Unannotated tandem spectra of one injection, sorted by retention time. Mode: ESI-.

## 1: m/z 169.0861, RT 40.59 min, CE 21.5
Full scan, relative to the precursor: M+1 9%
59.9583: I = 0.052 | 70.9819: I = 0.236 | 82.9350: I = 0.043 | 83.0488: I = 0.057 |
125.0596: I = 0.072 | 125.0959: I = 1.000 | 169.0860: I = 0.481

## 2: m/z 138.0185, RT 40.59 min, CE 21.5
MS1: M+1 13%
66.9659: I = 0.048 | 71.0815: I = 0.188 | 71.0857: I = 0.110 | 108.0203: I = 0.130 |
138.0184: I = 1.000

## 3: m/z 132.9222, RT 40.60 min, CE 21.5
100.9322: I = 0.083 | 115.9194: I = 1.000 | 116.9194: I = 0.050 | 132.9222: I = 0.194

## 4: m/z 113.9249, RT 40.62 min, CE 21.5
68.9942: I = 0.104 | 69.9976: I = 0.102 | 70.8863: I = 0.034 | 70.8904: I = 0.022 |
97.9298: I = 0.124 | 106.8552: I = 0.009 | 113.9249: I = 1.000

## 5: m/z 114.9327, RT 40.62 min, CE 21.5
68.9942: I = 0.053 | 97.9298: I = 0.095 | 99.9243: I = 0.730 | 114.9327: I = 1.000

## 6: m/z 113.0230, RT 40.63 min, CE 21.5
68.9942: I = 1.000

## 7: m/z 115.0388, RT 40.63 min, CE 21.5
68.9942: I = 0.047 | 97.9300: I = 0.087 | 99.9243: I = 1.000

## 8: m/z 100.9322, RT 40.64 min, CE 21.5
99.9243: I = 0.293 | 100.8983: I = 0.006 | 100.9246: I = 0.290 | 100.9322: I = 1.000 |
100.9625: I = 0.006

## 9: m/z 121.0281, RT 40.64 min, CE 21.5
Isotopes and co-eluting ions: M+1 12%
70.3810: I = 0.136 | 70.3854: I = 0.150 | 94.0288: I = 0.043 | 95.7354: I = 0.036 |
121.0282: I = 1.000

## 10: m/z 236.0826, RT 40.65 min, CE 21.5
60.0571: I = 0.107 | 91.9301: I = 0.294 | 103.9188: I = 0.359 | 107.9250: I = 0.154 |
114.0817: I = 0.115 | 145.9307: I = 0.192 | 174.0095: I = 0.229 | 176.0248: I = 0.765 |
178.0402: I = 1.000 | 236.0821: I = 0.257

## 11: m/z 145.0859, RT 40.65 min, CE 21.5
99.9243: I = 0.069 | 100.9322: I = 0.768 | 101.0593: I = 0.020 | 101.9324: I = 0.069 |
115.9194: I = 1.000 | 116.9195: I = 0.120 | 116.9273: I = 0.047

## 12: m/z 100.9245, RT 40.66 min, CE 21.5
99.9243: I = 0.354 | 100.9017: I = 0.007 | 100.9246: I = 0.314 | 100.9322: I = 1.000 |
100.9665: I = 0.006 | 101.0229: I = 0.006

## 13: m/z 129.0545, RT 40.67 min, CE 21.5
71.0784: I = 0.540 | 71.0826: I = 0.821 | 84.9371: I = 0.320 | 84.9836: I = 1.000 |
85.0280: I = 0.659 | 99.9243: I = 0.999 | 129.0544: I = 0.425

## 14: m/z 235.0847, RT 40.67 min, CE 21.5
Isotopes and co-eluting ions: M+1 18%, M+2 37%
55.9717: I = 0.258 | 90.9322: I = 0.675 | 101.8740: I = 0.295 | 103.9186: I = 0.532 |
106.9275: I = 0.383 | 128.9526: I = 0.274 | 144.1034: I = 0.273 | 145.0154: I = 1.000 |
146.9582: I = 0.570 | 173.0105: I = 0.386 | 194.8250: I = 0.289 | 199.8506: I = 0.359

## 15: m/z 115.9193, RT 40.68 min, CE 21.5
99.9243: I = 0.119 | 100.9245: I = 0.006 | 115.9193: I = 1.000

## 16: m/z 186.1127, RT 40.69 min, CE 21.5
50.9418: I = 0.041 | 55.0176: I = 0.043 | 65.0515: I = 0.044 | 125.0959: I = 0.717 |
142.8970: I = 0.104 | 158.8922: I = 0.174 | 186.1127: I = 1.000

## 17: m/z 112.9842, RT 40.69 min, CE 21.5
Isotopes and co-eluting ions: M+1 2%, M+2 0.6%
68.9942: I = 1.000 | 112.9842: I = 0.095

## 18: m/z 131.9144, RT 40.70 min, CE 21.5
70.1987: I = 0.048 | 70.2031: I = 0.029 | 99.9243: I = 0.079 | 100.9320: I = 0.064 |
115.9194: I = 1.000

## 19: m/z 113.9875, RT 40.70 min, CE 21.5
53.0292: I = 0.102 | 68.9943: I = 1.000 | 69.9975: I = 0.854 | 71.0129: I = 0.383 |
79.9080: I = 0.071 | 97.9297: I = 0.959 | 113.9877: I = 0.143

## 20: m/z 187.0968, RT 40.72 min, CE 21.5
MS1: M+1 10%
52.9958: I = 0.018 | 98.9381: I = 0.022 | 99.9245: I = 0.033 | 113.9250: I = 0.040 |
125.0959: I = 0.450 | 126.0994: I = 0.027 | 135.0778: I = 0.018 | 142.8974: I = 0.064 |
143.8978: I = 0.083 | 158.8920: I = 0.134 | 159.8930: I = 0.182 | 187.0969: I = 1.000

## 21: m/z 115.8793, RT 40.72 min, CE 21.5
99.9243: I = 1.000 | 115.8804: I = 0.052

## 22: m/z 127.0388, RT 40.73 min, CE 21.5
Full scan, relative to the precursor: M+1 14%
64.0006: I = 0.333 | 83.0487: I = 1.000 | 127.0384: I = 0.466

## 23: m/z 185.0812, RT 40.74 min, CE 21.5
123.0802: I = 0.151 | 125.0958: I = 0.263 | 140.8986: I = 0.648 | 141.0912: I = 0.788 |
156.8938: I = 1.000 | 185.0809: I = 0.858

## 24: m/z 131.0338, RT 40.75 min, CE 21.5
85.0643: I = 0.117 | 87.0438: I = 0.333 | 98.9372: I = 0.060 | 99.9242: I = 0.263 |
113.9249: I = 1.000 | 131.0336: I = 0.091

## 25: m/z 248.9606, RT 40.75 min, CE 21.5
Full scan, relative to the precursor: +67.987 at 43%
52.0788: I = 0.528 | 112.9844: I = 1.000 | 154.9735: I = 0.569 | 180.0842: I = 0.508 |
248.9611: I = 0.629

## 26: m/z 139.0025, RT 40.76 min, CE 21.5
65.9390: I = 0.274 | 111.0075: I = 0.601 | 139.0026: I = 1.000

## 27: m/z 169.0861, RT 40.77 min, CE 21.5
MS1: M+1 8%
61.9062: I = 0.032 | 69.0333: I = 0.038 | 70.9797: I = 0.167 | 70.9841: I = 0.075 |
71.0486: I = 0.089 | 123.0803: I = 0.056 | 125.0594: I = 0.093 | 125.0958: I = 1.000 |
169.0857: I = 0.346

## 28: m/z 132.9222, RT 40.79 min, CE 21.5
70.1024: I = 0.054 | 100.9322: I = 0.091 | 115.9193: I = 1.000 | 116.9194: I = 0.046 |
132.9221: I = 0.194

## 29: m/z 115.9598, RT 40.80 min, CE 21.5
69.5861: I = 0.208 | 99.9243: I = 1.000

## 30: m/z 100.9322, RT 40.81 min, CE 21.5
70.9076: I = 0.021 | 100.9322: I = 1.000

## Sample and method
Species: Solanum lycopersicum
Acquired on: Thermo Q Exactive Plus Orbitrap
Strain: Moneymaker
Material: roots
Extract: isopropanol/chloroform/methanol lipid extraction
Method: C30 reversed phase, negative mode
Treatment: control (no waterlogging)
This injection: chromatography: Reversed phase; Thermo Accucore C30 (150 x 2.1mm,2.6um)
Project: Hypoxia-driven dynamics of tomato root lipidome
